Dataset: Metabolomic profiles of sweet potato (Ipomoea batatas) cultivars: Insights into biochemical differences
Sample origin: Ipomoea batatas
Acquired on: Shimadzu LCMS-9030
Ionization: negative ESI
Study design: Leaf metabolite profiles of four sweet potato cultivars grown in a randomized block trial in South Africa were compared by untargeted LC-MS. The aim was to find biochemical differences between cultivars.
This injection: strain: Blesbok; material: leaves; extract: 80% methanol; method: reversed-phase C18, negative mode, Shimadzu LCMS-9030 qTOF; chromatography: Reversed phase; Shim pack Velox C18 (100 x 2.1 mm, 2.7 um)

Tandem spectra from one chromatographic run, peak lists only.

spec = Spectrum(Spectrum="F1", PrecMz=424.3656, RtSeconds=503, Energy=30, mz=np.array([256.2365,255.2330,256.3238,185.0220]), intensity=np.array([100.00,26.68,2.30,2.29]))

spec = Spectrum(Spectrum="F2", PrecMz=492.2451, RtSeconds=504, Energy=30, mz=np.array([256.2370,255.2326]), intensity=np.array([100.00,34.67]))

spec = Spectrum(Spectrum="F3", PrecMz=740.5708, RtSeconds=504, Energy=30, mz=np.array([560.5080,740.5746,119.0359,578.5233]), intensity=np.array([100.00,86.96,57.57,39.60]))

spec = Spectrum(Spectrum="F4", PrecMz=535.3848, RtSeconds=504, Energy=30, mz=np.array([255.2302]), intensity=np.array([100.00]))

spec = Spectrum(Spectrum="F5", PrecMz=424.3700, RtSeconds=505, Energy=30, mz=np.array([256.2366,255.2327]), intensity=np.array([100.00,25.37]))

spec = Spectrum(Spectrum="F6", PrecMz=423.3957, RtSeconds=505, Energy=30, mz=np.array([255.2332]), intensity=np.array([100.00]))

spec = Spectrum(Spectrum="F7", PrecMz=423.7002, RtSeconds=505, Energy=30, mz=np.array([255.2325,256.2364,255.7199,110.9849]), intensity=np.array([100.00,68.26,2.42,2.05]))

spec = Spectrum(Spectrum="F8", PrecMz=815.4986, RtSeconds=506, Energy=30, mz=np.array([815.4977]), intensity=np.array([100.00]))

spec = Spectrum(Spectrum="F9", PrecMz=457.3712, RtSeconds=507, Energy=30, mz=np.array([385.3153,457.3752,313.2579]), intensity=np.array([100.00,50.24,21.89]))

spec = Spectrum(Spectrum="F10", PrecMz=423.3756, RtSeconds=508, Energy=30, mz=np.array([255.2330]), intensity=np.array([100.00]))

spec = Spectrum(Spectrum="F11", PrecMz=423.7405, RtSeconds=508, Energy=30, mz=np.array([256.2367,255.2332,256.1870]), intensity=np.array([100.00,57.57,2.06]))

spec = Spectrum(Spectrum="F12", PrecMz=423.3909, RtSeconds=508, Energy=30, mz=np.array([255.2331]), intensity=np.array([100.00]))
